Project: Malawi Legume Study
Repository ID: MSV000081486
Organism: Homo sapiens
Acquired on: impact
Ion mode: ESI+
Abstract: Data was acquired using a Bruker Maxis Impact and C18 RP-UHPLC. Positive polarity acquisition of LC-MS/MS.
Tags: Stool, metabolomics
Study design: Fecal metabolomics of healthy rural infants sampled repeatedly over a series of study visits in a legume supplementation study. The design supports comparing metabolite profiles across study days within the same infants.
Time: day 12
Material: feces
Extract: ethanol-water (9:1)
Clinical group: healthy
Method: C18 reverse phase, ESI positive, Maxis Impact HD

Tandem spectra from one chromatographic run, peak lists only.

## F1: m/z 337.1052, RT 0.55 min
low (up to 10%) at m/z 261.090; 258.142.
mid (10 to 30%) at m/z 287.250; 269.055; 250.822; 220.070; 211.106; 173.844; 110.070.
top (over 70%) at m/z 337.104.

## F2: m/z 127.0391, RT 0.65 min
low (up to 10%) at m/z 121.002; 116.068; 113.019; 108.045; 97.066.
high (30 to 70%) at m/z 84.959.
top (over 70%) at m/z 127.039.

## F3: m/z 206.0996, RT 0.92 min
low (up to 10%) at m/z 170.061; 159.091; 147.065; 143.072; 130.064.
mid (10 to 30%) at m/z 189.071; 144.080; 118.063.
high (30 to 70%) at m/z 146.060.
top (over 70%) at m/z 188.071.

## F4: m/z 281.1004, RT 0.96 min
mid (10 to 30%) at m/z 258.028; 254.997; 151.063; 133.098; 133.026; 83.083.
high (30 to 70%) at m/z 281.103; 162.040; 150.058.
top (over 70%) at m/z 136.060.

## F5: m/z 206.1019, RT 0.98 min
low (up to 10%) at m/z 170.060; 147.064; 143.073; 132.080.
mid (10 to 30%) at m/z 189.073; 159.092; 144.079; 118.064.
high (30 to 70%) at m/z 146.060.
top (over 70%) at m/z 188.070.

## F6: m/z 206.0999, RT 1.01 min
low (up to 10%) at m/z 170.068; 143.072; 142.065; 132.081.
mid (10 to 30%) at m/z 189.073; 159.090; 144.080; 118.064.
high (30 to 70%) at m/z 146.060.
top (over 70%) at m/z 188.070.

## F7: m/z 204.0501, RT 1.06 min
low (up to 10%) at m/z 177.029; 144.080; 140.033; 136.988; 86.097.
mid (10 to 30%) at m/z 189.075; 159.093; 118.064.
high (30 to 70%) at m/z 146.059.
top (over 70%) at m/z 188.069.

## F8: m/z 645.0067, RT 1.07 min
high (30 to 70%) at m/z 626.537; 542.140; 479.746; 342.016; 319.983; 318.095; 298.767; 268.921; 234.904.
top (over 70%) at m/z 645.016.

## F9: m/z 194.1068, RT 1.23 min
mid (10 to 30%) at m/z 172.964; 170.942; 149.093; 142.918; 139.018; 133.067; 131.002.
high (30 to 70%) at m/z 184.008; 106.062.
top (over 70%) at m/z 135.044.

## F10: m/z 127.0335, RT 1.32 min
low (up to 10%) at m/z 120.984; 115.971; 82.062.
mid (10 to 30%) at m/z 102.973.
top (over 70%) at m/z 84.959.

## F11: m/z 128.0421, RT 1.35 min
mid (10 to 30%) at m/z 125.960; 110.034; 83.050.
high (30 to 70%) at m/z 109.034.
top (over 70%) at m/z 128.044.

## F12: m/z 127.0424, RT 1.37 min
low (up to 10%) at m/z 120.978; 115.970; 114.975; 113.050; 109.029; 103.955; 99.043.
mid (10 to 30%) at m/z 102.969.
high (30 to 70%) at m/z 84.960.
top (over 70%) at m/z 127.039.

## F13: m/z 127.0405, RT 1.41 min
low (up to 10%) at m/z 116.972; 103.994; 95.073; 84.046.
mid (10 to 30%) at m/z 102.970.
high (30 to 70%) at m/z 84.960.
top (over 70%) at m/z 127.039.

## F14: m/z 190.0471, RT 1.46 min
low (up to 10%) at m/z 172.036; 162.006; 149.972; 139.982; 118.969; 116.048.
mid (10 to 30%) at m/z 163.055; 144.041.
top (over 70%) at m/z 190.050; 162.055.

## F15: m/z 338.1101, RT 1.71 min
low (up to 10%) at m/z 276.008.
mid (10 to 30%) at m/z 321.098; 314.898; 305.123; 297.065; 173.094; 156.081; 156.015.
high (30 to 70%) at m/z 130.064.
top (over 70%) at m/z 338.110.

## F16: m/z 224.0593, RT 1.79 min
mid (10 to 30%) at m/z 214.079; 184.980.
high (30 to 70%) at m/z 207.123; 202.046; 195.968; 190.009; 189.139; 176.974; 154.943.
top (over 70%) at m/z 179.037.

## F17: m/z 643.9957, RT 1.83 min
high (30 to 70%) at m/z 622.020; 602.024; 540.029; 452.936; 437.933; 426.840; 401.878; 348.861; 320.884.
top (over 70%) at m/z 641.004.

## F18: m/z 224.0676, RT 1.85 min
mid (10 to 30%) at m/z 192.075; 190.066; 182.046; 157.014; 153.947; 86.093.
high (30 to 70%) at m/z 180.034; 170.019.
top (over 70%) at m/z 202.037; 179.035.

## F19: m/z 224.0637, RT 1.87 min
mid (10 to 30%) at m/z 212.022; 207.087; 194.028; 183.991; 134.947.
high (30 to 70%) at m/z 204.034; 202.037; 158.018; 157.012.
top (over 70%) at m/z 179.033.

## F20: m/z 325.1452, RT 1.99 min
low (up to 10%) at m/z 319.232; 280.965; 272.954; 182.086; 157.003.
mid (10 to 30%) at m/z 303.074; 182.109; 180.073.
high (30 to 70%) at m/z 181.087.
top (over 70%) at m/z 325.150.

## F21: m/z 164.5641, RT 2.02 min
mid (10 to 30%) at m/z 162.033; 151.030; 148.120; 138.989; 129.039; 113.039; 110.049; 84.958.
high (30 to 70%) at m/z 142.983.
top (over 70%) at m/z 142.032.

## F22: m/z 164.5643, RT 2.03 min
low (up to 10%) at m/z 141.946; 124.051; 92.048.
mid (10 to 30%) at m/z 163.032; 152.042; 143.035; 132.031; 84.962.
top (over 70%) at m/z 151.041; 142.034.

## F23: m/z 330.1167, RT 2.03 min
low (up to 10%) at m/z 330.119; 255.063; 241.043; 238.036; 220.095.
mid (10 to 30%) at m/z 328.124; 286.065.
high (30 to 70%) at m/z 284.063.
top (over 70%) at m/z 285.060; 283.062.

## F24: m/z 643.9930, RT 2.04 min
high (30 to 70%) at m/z 608.132; 602.925; 578.836; 417.850; 396.987; 386.214; 291.170; 126.055.
top (over 70%) at m/z 641.007; 435.111.

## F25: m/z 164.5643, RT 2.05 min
low (up to 10%) at m/z 152.040; 152.012; 131.033; 130.924; 110.051; 84.959.
mid (10 to 30%) at m/z 108.022.
high (30 to 70%) at m/z 151.041; 143.033.
top (over 70%) at m/z 142.035.

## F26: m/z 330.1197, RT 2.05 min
low (up to 10%) at m/z 330.120; 286.064; 257.061; 255.070; 238.035; 149.059.
mid (10 to 30%) at m/z 328.120; 284.066.
high (30 to 70%) at m/z 285.063.
top (over 70%) at m/z 283.062.

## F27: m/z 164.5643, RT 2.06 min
low (up to 10%) at m/z 109.066; 108.024.
mid (10 to 30%) at m/z 163.021; 152.040; 143.034; 142.003; 128.038; 110.048.
top (over 70%) at m/z 151.040; 142.036.

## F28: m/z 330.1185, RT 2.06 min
low (up to 10%) at m/z 330.120; 286.069; 267.040; 256.066; 255.068; 202.020.
mid (10 to 30%) at m/z 328.119; 285.063; 284.068.
top (over 70%) at m/z 283.062.

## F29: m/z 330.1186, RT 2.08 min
low (up to 10%) at m/z 330.117; 286.059; 256.062; 255.069; 164.026; 149.060.
mid (10 to 30%) at m/z 328.122; 284.066.
high (30 to 70%) at m/z 285.060.
top (over 70%) at m/z 283.063.

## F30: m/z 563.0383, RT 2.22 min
low (up to 10%) at m/z 457.005; 433.168; 430.261; 375.021; 363.009; 311.028; 156.015.
mid (10 to 30%) at m/z 295.012; 291.150.
top (over 70%) at m/z 293.015.

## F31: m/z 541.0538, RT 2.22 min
low (up to 10%) at m/z 539.142; 409.900; 346.996; 321.302; 273.026; 221.921; 86.094.
mid (10 to 30%) at m/z 272.037; 156.011.
top (over 70%) at m/z 271.031.

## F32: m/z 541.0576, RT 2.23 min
low (up to 10%) at m/z 345.999; 272.035; 270.992; 267.129; 212.108; 198.105; 80.052.
mid (10 to 30%) at m/z 273.025.
high (30 to 70%) at m/z 156.010.
top (over 70%) at m/z 271.031.

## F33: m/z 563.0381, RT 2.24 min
low (up to 10%) at m/z 476.305; 454.021; 311.027; 273.027; 271.014.
mid (10 to 30%) at m/z 295.008; 294.021; 291.144; 271.039.
top (over 70%) at m/z 293.013.

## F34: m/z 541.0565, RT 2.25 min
low (up to 10%) at m/z 527.269; 450.493; 322.004; 283.903; 234.892; 158.011; 108.045.
mid (10 to 30%) at m/z 272.039.
high (30 to 70%) at m/z 156.012.
top (over 70%) at m/z 271.031.

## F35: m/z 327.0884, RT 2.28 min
mid (10 to 30%) at m/z 323.670; 276.988; 249.923; 209.041; 192.080; 177.050.
high (30 to 70%) at m/z 327.091; 283.061.
top (over 70%) at m/z 208.029; 182.051.

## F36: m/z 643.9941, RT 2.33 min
top (over 70%) at m/z 640.999; 619.093; 582.071; 574.248; 545.244; 518.291; 470.898; 470.848; 312.152; 221.082.

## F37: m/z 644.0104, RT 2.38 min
low (up to 10%) at m/z 642.003; 641.272; 629.958; 579.874; 568.173; 534.982; 490.132; 387.992; 370.058.
top (over 70%) at m/z 644.014.

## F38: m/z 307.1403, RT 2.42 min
low (up to 10%) at m/z 305.108; 289.093; 259.107; 185.121; 159.080; 86.096.
mid (10 to 30%) at m/z 290.139; 275.112; 139.059.
top (over 70%) at m/z 307.138.

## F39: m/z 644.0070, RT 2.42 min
low (up to 10%) at m/z 622.037; 525.622; 501.959; 471.916; 353.360; 337.155; 319.990; 247.991.
mid (10 to 30%) at m/z 397.962.
top (over 70%) at m/z 644.004.

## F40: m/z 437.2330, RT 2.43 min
low (up to 10%) at m/z 377.290; 371.011; 370.000; 338.234; 309.103; 210.039; 159.029; 136.079; 107.074.
top (over 70%) at m/z 437.237.

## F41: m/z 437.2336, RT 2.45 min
low (up to 10%) at m/z 358.693; 330.045.
mid (10 to 30%) at m/z 368.202; 270.148; 254.927; 239.079; 201.011; 97.027; 82.942.
top (over 70%) at m/z 437.237.

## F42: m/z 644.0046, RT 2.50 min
low (up to 10%) at m/z 554.989; 522.159; 490.036; 420.009; 353.915; 110.056; 84.045.
mid (10 to 30%) at m/z 622.013; 508.533.
top (over 70%) at m/z 644.010.

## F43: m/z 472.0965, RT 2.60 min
low (up to 10%) at m/z 256.061; 200.040; 188.085; 156.008; 147.076.
mid (10 to 30%) at m/z 470.254; 297.071; 206.118; 198.019.
top (over 70%) at m/z 296.070.

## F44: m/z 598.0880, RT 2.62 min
mid (10 to 30%) at m/z 556.030; 554.035; 551.009; 520.950; 468.091; 447.664; 191.016.
high (30 to 70%) at m/z 555.027.
top (over 70%) at m/z 598.091; 553.025.

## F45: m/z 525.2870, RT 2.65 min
low (up to 10%) at m/z 414.699; 403.222; 340.154; 322.878; 268.956; 258.146; 194.080.
mid (10 to 30%) at m/z 523.285; 505.134.
top (over 70%) at m/z 525.282.

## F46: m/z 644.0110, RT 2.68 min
low (up to 10%) at m/z 641.228; 573.970; 527.526; 285.052; 227.141; 201.127.
mid (10 to 30%) at m/z 521.940; 478.428; 243.154.
top (over 70%) at m/z 644.010.

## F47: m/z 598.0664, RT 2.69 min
low (up to 10%) at m/z 524.020.
mid (10 to 30%) at m/z 555.023; 554.015; 552.020; 525.015; 523.005; 179.039.
high (30 to 70%) at m/z 596.075; 553.012.
top (over 70%) at m/z 551.014.

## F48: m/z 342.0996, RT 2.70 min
low (up to 10%) at m/z 273.056; 256.070; 255.070; 165.071; 163.079; 86.096.
mid (10 to 30%) at m/z 285.061; 284.067.
top (over 70%) at m/z 342.103; 283.061.

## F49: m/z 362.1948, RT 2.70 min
high (30 to 70%) at m/z 336.393; 303.034.
top (over 70%) at m/z 349.011; 314.991; 307.015; 286.939; 279.111; 262.982; 232.939; 163.077.

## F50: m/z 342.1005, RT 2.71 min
low (up to 10%) at m/z 286.062; 255.069; 219.092; 213.166; 167.068; 137.096.
mid (10 to 30%) at m/z 284.065.
high (30 to 70%) at m/z 285.062.
top (over 70%) at m/z 342.101; 283.064.

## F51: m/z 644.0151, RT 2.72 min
high (30 to 70%) at m/z 544.474; 444.204; 392.976; 376.960; 258.991; 181.135.
top (over 70%) at m/z 641.036; 601.454; 443.370; 157.061.

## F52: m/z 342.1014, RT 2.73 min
low (up to 10%) at m/z 284.065; 271.065; 257.067; 255.070; 235.134; 227.176; 86.096.
mid (10 to 30%) at m/z 285.059.
top (over 70%) at m/z 342.100; 283.064.

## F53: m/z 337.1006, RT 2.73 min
low (up to 10%) at m/z 317.171; 294.143; 273.990; 237.116; 229.922; 221.045; 197.010; 174.079; 108.055.
top (over 70%) at m/z 337.104.

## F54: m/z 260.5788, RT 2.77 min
mid (10 to 30%) at m/z 255.046; 253.051; 245.072; 197.086; 191.070; 97.028.
high (30 to 70%) at m/z 159.028; 131.031.
top (over 70%) at m/z 113.022; 85.028.

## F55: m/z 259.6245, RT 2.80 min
mid (10 to 30%) at m/z 230.072; 230.051; 222.071; 198.023; 151.031; 124.074; 86.900.
high (30 to 70%) at m/z 159.025; 113.026.
top (over 70%) at m/z 197.081.

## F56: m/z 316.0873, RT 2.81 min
low (up to 10%) at m/z 285.142; 250.009; 219.021; 183.113; 99.043.
mid (10 to 30%) at m/z 316.090; 299.055; 256.085; 105.032.
top (over 70%) at m/z 149.058.

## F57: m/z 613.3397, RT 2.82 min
low (up to 10%) at m/z 595.574; 525.052; 499.013; 495.957; 477.041; 386.918; 329.048; 235.094.
mid (10 to 30%) at m/z 610.390.
top (over 70%) at m/z 613.339.

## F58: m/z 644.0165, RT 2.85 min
low (up to 10%) at m/z 622.992; 566.004; 554.124; 363.010; 356.281; 283.056; 153.090; 126.999.
mid (10 to 30%) at m/z 531.540.
top (over 70%) at m/z 644.013.

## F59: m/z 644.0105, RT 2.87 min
low (up to 10%) at m/z 642.140; 516.165; 398.255; 284.044; 257.041; 204.113; 184.094.
mid (10 to 30%) at m/z 509.580; 395.798.
top (over 70%) at m/z 644.014.

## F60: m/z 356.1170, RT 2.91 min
low (up to 10%) at m/z 219.093; 210.099; 177.060; 110.068.
mid (10 to 30%) at m/z 285.061; 284.064; 255.071; 192.103.
high (30 to 70%) at m/z 283.062.
top (over 70%) at m/z 356.115.
